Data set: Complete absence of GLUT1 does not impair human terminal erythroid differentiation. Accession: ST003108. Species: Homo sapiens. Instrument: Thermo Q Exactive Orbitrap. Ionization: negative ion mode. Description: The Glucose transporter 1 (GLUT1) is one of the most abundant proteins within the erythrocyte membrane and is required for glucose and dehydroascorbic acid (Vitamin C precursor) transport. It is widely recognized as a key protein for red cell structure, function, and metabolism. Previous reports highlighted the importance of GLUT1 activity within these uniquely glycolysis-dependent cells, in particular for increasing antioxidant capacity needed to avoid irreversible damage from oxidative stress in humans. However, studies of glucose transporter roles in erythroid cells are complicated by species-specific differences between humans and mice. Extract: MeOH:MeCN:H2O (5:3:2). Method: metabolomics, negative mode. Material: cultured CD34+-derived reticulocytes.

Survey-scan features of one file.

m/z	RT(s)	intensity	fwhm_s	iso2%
83.0235	222	4.8e5	15	-
118.9251	222	2.2e5	11	-
128.0088	222	1.5e5	6	-
365.1639	222	9.5e4	6	-
641.5727	222	1.7e5	5	17
449.2944	222	1.2e5	5	-
519.3903	223	6.5e5	5	7
750.5444	223	6.4e5	3	18
766.5396	223	6.4e5	4	18
687.5785	223	5.0e5	3	15
699.4781	223	2.7e5	3	-
748.5287	223	2.5e5	3	-
786.5060	223	2.2e5	3	27
714.5085	223	2.0e5	3	-
722.5133	223	1.9e5	5	14
740.5237	223	1.8e5	3	-
698.4704	223	1.6e5	2	-
764.5233	223	1.5e5	3	-
617.4820	223	1.5e5	5	16
711.4777	223	1.4e5	3	-
686.4697	223	1.4e5	3	-
443.2421	223	1.3e5	7	-
776.5613	223	1.3e5	4	-
778.5756	223	1.3e5	3	-
351.2028	223	1.3e5	7	-
716.5238	223	1.3e5	4	-
685.4628	223	1.2e5	4	-
738.5079	223	1.1e5	4	-
710.4711	223	1.0e5	3	-
697.4627	223	9.1e4	3	-
724.4854	223	7.9e4	2	-
816.5320	223	7.3e4	5	39
794.5438	223	7.2e4	5	-
118.9313	223	7.2e4	7	-
281.2485	223	7.2e4	8	-
737.5370	223	7.1e4	5	25
728.5598	223	6.9e4	5	-
810.5292	223	2.3e6	2	17
836.5448	223	2.8e5	2	-
818.5914	223	2.3e5	4	-
840.5756	223	2.1e5	4	-
804.5765	223	2.0e5	3	14
808.5138	223	1.9e5	2	-
816.5762	223	1.8e5	4	-
834.5290	223	1.8e5	2	-
838.5586	223	1.8e5	2	-
802.5602	223	1.7e5	3	-
826.5605	223	1.6e5	3	-
88.0024	223	1.5e5	4	-
159.9381	223	1.5e5	9	-
121.0280	223	1.5e5	10	-
275.0543	223	1.3e5	8	-
742.5385	223	1.0e5	3	-
844.6072	223	8.4e4	5	-
830.5937	223	8.4e4	3	-
828.5722	223	8.0e4	3	-
700.5285	223	7.6e4	4	-
868.6070	223	7.0e4	3	-
128.0339	224	3.9e5	2	-
160.9343	224	2.9e5	2	-
568.3620	224	1.0e5	3	-
134.8933	224	6.3e6	2	-
136.8903	224	2.0e6	2	-
135.8934	224	7.1e5	2	31
132.8988	224	3.1e5	2	-
154.9644	224	1.6e5	2	-
747.5667	224	1.3e5	3	-
161.9125	224	9.8e4	2	-
134.0459	224	2.5e5	7	-
582.3777	224	1.9e5	3	-
761.5819	224	1.7e5	4	15
145.0314	224	1.6e5	5	-
187.0967	224	1.5e5	3	-
173.0809	224	1.5e5	2	-
377.0856	224	1.4e5	2	-
313.0785	224	1.3e5	9	-
159.0651	224	1.1e5	3	-
593.1224	224	1.0e5	7	32
277.1807	225	8.2e5	10	-
157.1222	225	5.2e5	11	-
126.9999	225	4.5e5	2	-
165.0398	225	4.1e5	10	7
208.9339	225	3.4e5	2	-
239.0593	225	3.3e5	9	-
223.0278	225	3.2e5	9	-
146.0235	225	2.5e5	6	-
146.9647	225	2.5e5	2	-
112.9842	225	2.4e5	2	-
129.0907	225	2.2e5	12	-
202.9866	225	2.1e5	2	-
117.0179	225	2.0e5	3	-
232.9242	225	1.8e5	2	-
187.0090	225	1.5e5	2	-
119.9455	225	1.5e5	2	-
145.0494	225	1.5e5	2	-
210.9305	225	1.5e5	1	-
197.0600	225	1.4e5	10	-
115.9193	225	1.4e5	3	-
102.9553	225	1.0e5	2	-
227.2011	225	9.7e4	11	-
